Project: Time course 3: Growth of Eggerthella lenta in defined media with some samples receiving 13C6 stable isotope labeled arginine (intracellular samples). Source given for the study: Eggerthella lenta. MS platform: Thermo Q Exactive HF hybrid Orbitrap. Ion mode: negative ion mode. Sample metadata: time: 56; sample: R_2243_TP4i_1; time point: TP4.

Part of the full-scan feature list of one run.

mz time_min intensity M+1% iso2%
223.9087 8.94 5.2e4 - -
116.9060 8.94 2.2e4 - -
146.9232 8.94 1.9e4 - -
143.9156 8.94 1.7e4 - -
140.9175 8.94 1.3e4 - -
163.8974 8.95 5.9e4 - -
167.9973 8.95 4.5e4 - -
299.9193 8.95 3.8e4 - -
78.9591 8.95 3.1e4 - -
165.8945 8.95 2.4e4 - -
362.0353 8.95 2.1e4 - -
285.9087 8.95 1.5e4 - -
105.9894 8.95 1.4e4 - -
117.9287 8.96 1.6e5 - -
113.9263 8.96 9.0e4 - -
273.8912 8.96 4.6e4 - -
378.0509 8.96 2.1e4 - -
248.9605 8.96 1.9e4 - -
119.9075 8.96 1.9e4 - -
144.0455 8.96 1.8e4 - -
212.0198 8.96 1.5e4 - -
116.9969 8.96 1.4e4 - -
128.0096 8.96 1.3e4 - -
144.8925 8.96 1.3e4 - -
258.9161 8.98 3.4e4 - -
116.9515 8.98 2.3e4 - -
180.8997 8.98 1.8e4 - -
240.8710 8.98 1.5e4 - -
134.8947 8.99 1.6e5 - -
129.9758 8.99 9.8e4 - -
135.8948 8.99 2.2e4 - -
192.9001 8.99 2.1e4 - -
148.9702 8.99 1.6e4 - -
236.8877 8.99 1.3e4 - -
89.0245 9.00 1.6e5 - -
177.9031 9.00 7.3e4 - -
136.8917 9.00 5.2e4 - -
197.9633 9.00 4.0e4 - -
229.0120 9.00 2.5e4 - -
180.9731 9.00 2.5e4 - -
207.9187 9.00 2.5e4 - -
117.9250 9.00 2.0e4 - -
229.9012 9.00 1.7e4 - -
184.9160 9.00 1.7e4 - -
144.9557 9.00 1.6e4 - -
394.8911 9.00 1.3e4 - -
178.9032 9.00 1.2e4 - -
134.8651 9.01 4.0e4 - -
118.9269 9.01 3.7e4 - -
102.9568 9.01 1.9e4 - -
316.9096 9.03 1.7e4 - -
248.9220 9.04 1.8e5 - -
422.9543 9.04 1.2e5 17 9
391.0166 9.04 1.2e5 13 -
421.0063 9.04 8.1e4 10 -
408.0067 9.04 4.3e4 - -
412.9984 9.04 3.7e4 - -
647.0656 9.04 3.6e4 - -
115.9432 9.04 2.9e4 - -
91.0068 9.04 2.5e4 - -
281.0273 9.04 2.5e4 - -
221.9030 9.04 2.4e4 - -
115.9251 9.04 2.3e4 - -
520.1067 9.04 2.2e4 - -
498.1248 9.04 2.2e4 - -
249.9222 9.04 2.0e4 - -
490.9413 9.04 2.0e4 - -
345.0107 9.04 1.9e4 - -
380.9876 9.04 1.7e4 - -
91.0084 9.04 1.6e4 - -
80.7577 9.04 1.4e4 - -
442.9882 9.05 4.3e4 - -
386.0245 9.05 4.1e4 - -
113.0077 9.05 1.6e4 - -
137.0357 9.05 1.6e4 - -
216.8768 9.05 1.3e4 - -
111.0200 9.08 1.2e5 - -
201.9062 9.08 4.3e4 - -
222.0443 9.08 2.1e4 - -
136.8630 9.08 2.1e4 - -
116.9527 9.08 1.7e4 - -
154.9283 9.08 1.3e4 - -
194.9059 9.09 2.0e5 - -
89.0245 9.09 1.6e5 - -
213.8799 9.09 1.6e5 - -
129.9758 9.09 9.1e4 - -
160.9355 9.09 6.1e4 - -
132.8679 9.09 6.0e4 - -
119.9470 9.09 4.6e4 - -
214.8799 9.09 3.6e4 - -
61.9975 9.09 3.0e4 - -
115.9443 9.09 2.8e4 - -
146.9686 9.09 1.8e4 - -
187.8611 9.09 1.8e4 - -
116.9305 9.09 1.8e4 - -
121.9440 9.09 1.5e4 - -
192.9114 9.09 1.4e4 - -
164.0718 9.11 1.8e5 10 -
215.8769 9.11 6.1e4 - -
192.9289 9.11 3.9e4 - -
